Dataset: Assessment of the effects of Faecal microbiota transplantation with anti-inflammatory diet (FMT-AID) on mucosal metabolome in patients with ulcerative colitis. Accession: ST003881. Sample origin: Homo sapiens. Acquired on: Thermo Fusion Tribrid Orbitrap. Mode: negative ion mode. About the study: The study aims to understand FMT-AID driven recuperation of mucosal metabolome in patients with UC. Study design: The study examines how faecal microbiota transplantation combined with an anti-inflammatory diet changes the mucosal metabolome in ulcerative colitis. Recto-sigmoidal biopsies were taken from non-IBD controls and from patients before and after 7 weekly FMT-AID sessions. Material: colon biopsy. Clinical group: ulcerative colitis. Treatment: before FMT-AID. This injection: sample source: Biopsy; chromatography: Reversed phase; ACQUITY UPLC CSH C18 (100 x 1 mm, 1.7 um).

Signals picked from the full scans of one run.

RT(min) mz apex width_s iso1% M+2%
6.35 196.9853 1.6e4 52 - -
6.35 314.2088 1.6e4 12 - -
6.35 306.9192 7.9e3 44 - -
6.35 443.8656 7.4e3 34 - -
6.38 759.2995 4.8e4 9 35 -
6.38 206.9727 3.7e4 306 - -
6.38 175.0611 3.6e4 11 - -
6.38 544.2738 2.4e4 9 - -
6.38 435.1341 2.0e4 50 - -
6.38 575.3202 2.0e4 18 - -
6.38 353.0881 2.0e4 14 - -
6.38 440.8891 1.9e4 128 - -
6.38 176.9603 1.6e4 224 - -
6.38 414.2137 1.6e4 9 - -
6.38 219.9516 1.4e4 208 - -
6.38 248.0178 1.2e4 43 - -
6.38 543.3515 9.4e3 9 - -
6.38 248.0777 7.0e3 39 - -
6.38 320.8865 6.7e3 32 - -
6.38 368.8897 6.5e3 25 - -
6.41 263.1039 2.0e4 12 - -
6.41 283.0760 2.0e4 7 - -
6.41 262.9119 1.1e4 116 - -
6.41 271.9295 9.2e3 119 - -
6.41 324.1931 9.1e3 14 - -
6.41 237.9305 8.8e3 32 - -
6.41 502.1182 8.7e3 39 - -
6.41 169.0869 8.1e3 116 - -
6.41 221.0820 8.0e3 12 - -
6.41 421.8837 7.6e3 16 - -
6.41 73.9704 7.0e3 14 - -
6.44 442.2674 2.4e4 11 - -
6.44 148.0403 1.8e4 92 - -
6.44 177.9570 1.5e4 224 - -
6.44 224.9993 7.4e3 34 - -
6.47 601.2956 2.0e4 9 - -
6.47 164.0352 2.0e4 94 - -
6.47 292.0440 7.5e3 37 - -
6.47 172.9579 6.7e3 25 - -
6.50 210.0408 1.2e5 57 11 -
